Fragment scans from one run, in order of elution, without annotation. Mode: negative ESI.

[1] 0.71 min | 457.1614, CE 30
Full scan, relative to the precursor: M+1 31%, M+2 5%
large, over 10%: m/z 59.014 136.040
small, up to 10%: m/z 92.051

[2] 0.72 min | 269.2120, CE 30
large, over 10%: m/z 59.014 269.213

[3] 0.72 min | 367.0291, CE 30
large, over 10%: m/z 59.014 75.420 86.777 111.579 237.116

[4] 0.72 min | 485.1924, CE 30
large, over 10%: m/z 59.014 112.985 141.017 164.071

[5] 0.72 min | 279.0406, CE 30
large, over 10%: m/z 59.014 97.030 104.141 115.040 176.031 221.083

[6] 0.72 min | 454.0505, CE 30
large, over 10%: m/z 59.015 61.988 83.154 114.459 133.992 164.683

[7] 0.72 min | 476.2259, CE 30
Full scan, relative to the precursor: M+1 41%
large, over 10%: m/z 59.014 61.988 183.879 184.104 315.692

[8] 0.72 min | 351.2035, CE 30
large, over 10%: m/z 351.204
small, up to 10%: m/z 59.014 76.057 118.030

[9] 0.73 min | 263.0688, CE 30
large, over 10%: m/z 59.014 70.976 124.054 193.124

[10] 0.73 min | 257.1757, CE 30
large, over 10%: m/z 53.900 59.014 84.063 87.009 137.061

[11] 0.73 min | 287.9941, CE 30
large, over 10%: m/z 59.014 71.912 71.941 95.063

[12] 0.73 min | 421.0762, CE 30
large, over 10%: m/z 57.035 59.014 92.928 99.045 113.061 330.885

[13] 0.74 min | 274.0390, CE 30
large, over 10%: m/z 59.014 60.001 274.040

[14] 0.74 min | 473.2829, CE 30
large, over 10%: m/z 59.014
small, up to 10%: m/z 473.283

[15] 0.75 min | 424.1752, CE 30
large, over 10%: m/z 62.066 65.872 100.645 132.694 145.087 225.624 257.950

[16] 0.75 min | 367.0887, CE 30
large, over 10%: m/z 121.030 129.138 190.915 367.087

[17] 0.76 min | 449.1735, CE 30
large, over 10%: m/z 59.218 71.678 87.009 138.667 142.187 190.377 221.082

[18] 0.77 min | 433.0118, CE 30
large, over 10%: m/z 59.014 284.859 284.974 351.204 433.012
small, up to 10%: m/z 59.018 251.968 276.793 289.152

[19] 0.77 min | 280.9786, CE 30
large, over 10%: m/z 59.014 116.972 199.134

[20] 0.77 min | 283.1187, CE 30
large, over 10%: m/z 59.014 161.939 201.025 252.790

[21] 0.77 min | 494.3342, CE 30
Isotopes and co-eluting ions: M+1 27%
large, over 10%: m/z 122.944 494.334
small, up to 10%: m/z 72.898 159.151

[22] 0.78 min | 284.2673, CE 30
large, over 10%: m/z 59.014 87.009 236.841 261.980 284.267

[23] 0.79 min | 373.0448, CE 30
large, over 10%: m/z 59.014 225.007 357.014
small, up to 10%: m/z 356.958 373.047

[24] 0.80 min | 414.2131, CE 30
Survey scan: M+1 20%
large, over 10%: m/z 59.014 99.009
small, up to 10%: m/z 64.511 73.648 83.700 85.295 112.430 252.238

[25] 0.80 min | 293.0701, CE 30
large, over 10%: m/z 59.014 221.157 236.107 293.070
small, up to 10%: m/z 55.056 83.059 130.169 170.991 244.229 262.307

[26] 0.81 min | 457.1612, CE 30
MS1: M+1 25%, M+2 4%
large, over 10%: m/z 59.014 136.040
small, up to 10%: m/z 92.051

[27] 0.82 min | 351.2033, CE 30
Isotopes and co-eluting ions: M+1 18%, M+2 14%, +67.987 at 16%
large, over 10%: m/z 59.014 351.203
small, up to 10%: m/z 64.295 77.628 90.016 147.785

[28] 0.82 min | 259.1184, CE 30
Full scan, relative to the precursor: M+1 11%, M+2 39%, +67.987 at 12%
large, over 10%: m/z 54.927 59.014 87.009 99.045 259.115

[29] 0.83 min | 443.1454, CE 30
large, over 10%: m/z 59.014 88.952 122.025 136.040 240.941 256.261 280.214 431.154

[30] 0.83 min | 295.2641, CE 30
large, over 10%: m/z 59.014 295.264

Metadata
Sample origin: Caenorhabditis elegans
Instrument: Thermo Orbitrap ID-X Tribrid
Preparation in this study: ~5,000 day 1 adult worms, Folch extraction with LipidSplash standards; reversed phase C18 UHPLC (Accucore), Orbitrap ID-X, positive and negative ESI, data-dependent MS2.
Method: negative mode lipidomics, C18
Genotype: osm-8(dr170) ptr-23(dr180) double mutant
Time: day 1 adult
Medium: NGM plates with OP50, 51 mM NaCl
Material: whole worms (day 1 adults)
Study: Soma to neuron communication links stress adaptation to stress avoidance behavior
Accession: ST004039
